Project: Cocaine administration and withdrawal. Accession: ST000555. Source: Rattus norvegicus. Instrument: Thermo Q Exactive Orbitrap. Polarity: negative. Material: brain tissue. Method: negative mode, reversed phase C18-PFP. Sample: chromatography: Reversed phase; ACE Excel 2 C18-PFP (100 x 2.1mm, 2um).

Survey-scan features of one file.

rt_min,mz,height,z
3.88,477.4,2.4e4,1
3.88,307.1,8.7e3,1
3.88,859.7,7.5e3,-
3.88,499.4,7.2e3,-
3.88,755.4,5.8e3,-
3.89,513.3,1.0e4,-
3.89,430.3,9.7e3,-
3.89,887.8,5.2e3,-
3.91,250.7,1.7e4,-
3.91,411.3,6.8e3,-
3.91,150.0,6.3e3,-
3.91,350.3,6.3e3,-
3.92,269.1,2.4e4,1
3.92,229.0,6.0e3,-
3.92,373.3,5.2e3,-
3.93,852.6,1.2e4,1
3.93,228.1,9.0e3,-
3.93,483.3,7.5e3,-
3.94,852.0,6.8e3,-
3.94,931.5,5.4e3,-
3.96,982.4,1.1e4,-
3.96,393.3,6.2e3,-
3.96,993.3,5.3e3,-
3.96,265.1,1.6e4,1
3.97,991.7,1.8e4,1
3.97,469.2,5.3e3,-
3.98,274.2,1.2e4,1
3.98,242.2,1.1e4,-
3.99,896.6,1.2e4,1
3.99,298.2,8.1e3,-
3.99,458.3,6.6e3,-
3.99,403.3,5.5e3,-
4.00,444.3,1.0e4,1
4.00,965.6,5.3e3,-
4.01,557.3,2.5e4,1
4.01,481.2,6.1e3,-
4.02,392.3,2.2e4,1
4.02,282.1,7.1e3,-
4.04,313.1,6.7e3,-
4.04,332.2,3.6e4,1
4.04,940.6,1.3e4,1
4.05,442.3,2.1e4,1
4.05,949.8,7.7e3,-
4.06,669.1,6.9e3,-
4.07,253.1,1.1e4,-
4.07,317.1,8.5e3,-
4.07,250.9,6.9e3,-
4.07,155.2,1.6e4,-
4.07,377.2,9.6e3,-
4.08,984.2,1.2e4,1
4.08,410.3,7.5e3,-
4.08,413.2,7.5e3,-
4.10,271.2,1.7e4,1
4.10,637.1,9.0e3,-
4.10,531.2,3.6e4,1
4.10,592.9,1.3e4,-
4.10,321.1,9.5e3,-
4.10,458.3,9.4e3,-
4.10,145.0,8.9e3,-
4.11,401.3,1.4e4,1
4.11,143.1,1.1e4,-
4.11,762.0,7.2e3,-
4.11,557.4,6.3e3,-
4.12,274.1,2.7e4,-
4.12,355.2,2.5e4,-
4.12,614.9,1.2e4,-
4.12,571.2,8.9e3,-
4.12,767.5,8.0e3,1
4.12,939.4,6.7e3,-
4.13,296.6,2.2e4,-
4.13,141.1,1.9e4,-
4.13,442.3,1.2e4,-
4.13,305.2,9.6e3,1
4.13,544.3,7.8e3,1
4.13,443.6,7.1e3,-
4.14,594.3,3.9e4,1
4.14,616.3,1.8e4,1
4.14,938.9,8.9e3,-
4.14,297.3,8.6e3,-
4.14,638.3,6.4e3,1
4.14,362.3,5.7e3,-
4.14,127.1,1.0e4,-
4.14,616.1,9.8e3,1
4.15,410.3,1.8e4,-
4.15,905.7,1.2e4,-
4.16,852.2,6.2e3,1
4.17,466.3,1.2e4,-
4.18,809.4,1.6e4,1
4.18,480.8,1.0e4,1
4.18,250.8,1.0e4,-
4.18,831.4,1.0e4,1
4.18,502.2,8.3e3,1
4.18,589.3,8.2e3,1
4.18,528.4,5.9e3,-
4.18,437.3,5.5e3,-
4.18,564.3,5.3e3,-
4.18,791.3,2.2e4,1
4.18,281.2,1.4e4,-
4.18,535.0,6.5e3,-
4.18,455.2,6.0e3,-
4.18,250.4,5.9e3,-
4.18,521.2,5.7e3,-
4.19,829.4,5.4e3,-
4.19,332.2,5.3e3,-
4.20,539.3,1.0e4,-
4.20,540.3,6.1e3,-
4.20,412.4,5.2e3,-
4.21,471.4,2.2e4,1
4.21,385.2,1.5e4,1
4.21,257.3,9.7e3,1
4.22,446.3,4.3e4,1
4.22,468.3,9.0e3,-
4.22,493.3,7.2e3,-
4.22,497.4,6.2e3,-
4.22,490.4,5.2e3,-
4.22,355.2,5.8e3,-
4.23,596.3,1.2e4,1
4.23,307.2,6.0e3,-
4.23,807.1,5.5e3,-
4.24,414.3,2.2e4,-
4.25,206.9,5.7e3,-
4.25,295.2,5.3e3,1
4.25,417.2,8.4e3,1
4.26,413.3,1.1e4,-
4.26,348.2,6.4e3,-
4.27,253.2,7.9e3,-
4.28,281.1,2.6e4,1
4.28,393.2,1.9e4,-
4.28,431.2,9.0e3,-
4.29,434.1,1.5e4,1
4.29,456.3,6.3e3,-
4.29,319.2,5.5e3,-
4.29,439.3,6.0e3,-
4.30,549.4,3.4e4,1
4.30,274.2,5.8e3,-
4.30,528.3,5.7e3,-
4.30,571.5,5.5e3,-
4.31,347.3,1.3e4,-
4.31,471.3,7.6e3,-
4.32,299.2,9.1e3,-
4.33,487.3,1.5e4,-
4.33,395.3,3.0e4,1
4.33,314.1,6.9e3,-
4.33,442.3,5.6e3,-
4.34,423.3,1.2e4,-
4.34,410.2,1.0e4,-
4.34,414.3,8.1e3,-
4.34,356.6,6.4e3,-
4.34,432.4,6.1e3,-
4.35,227.2,9.0e3,-
4.36,745.0,3.1e4,1
4.37,252.1,1.4e4,-
4.37,226.2,9.9e3,-
4.37,351.1,9.5e3,-
4.37,329.3,6.2e3,-
4.37,373.1,5.2e3,-
4.37,342.0,8.3e3,-
4.38,229.1,1.2e4,-
4.38,206.2,1.0e4,-
4.39,497.1,6.3e3,-
4.40,307.2,3.1e4,1
4.40,993.1,1.3e4,-
4.40,413.3,1.1e4,-
4.40,436.2,8.3e3,-
4.40,365.2,6.5e3,-
4.40,519.2,5.8e3,-
4.40,431.3,5.3e3,-
4.41,331.2,3.6e4,1
4.41,346.1,1.6e4,1
4.42,395.3,3.9e4,1
4.42,297.3,1.5e4,1
4.42,459.3,9.0e3,1
4.43,955.3,8.1e3,-
4.44,581.3,7.9e3,1
4.45,255.2,2.2e4,-
4.45,235.2,1.8e4,-
4.45,304.2,1.4e4,-
4.45,466.4,1.3e4,1
4.45,305.2,5.4e3,-
4.46,493.3,2.0e4,-
4.46,154.1,8.6e3,-
4.46,239.1,8.1e3,-
4.46,572.2,7.1e3,1
4.46,558.9,6.3e3,-
4.47,338.3,5.6e3,-
4.48,355.2,1.4e4,-
4.48,793.4,5.7e3,-
4.48,354.2,7.9e3,-
4.51,955.0,9.7e3,1
4.51,447.3,7.4e3,-
4.51,370.7,6.0e3,-
4.51,235.3,2.1e4,-
4.51,493.3,1.9e4,1
4.51,515.4,1.2e4,-
4.51,528.3,1.1e4,1
4.51,356.9,7.9e3,-
4.51,550.3,7.5e3,-
4.51,516.4,6.6e3,-
4.52,883.0,1.3e4,-
4.52,392.3,1.1e4,-
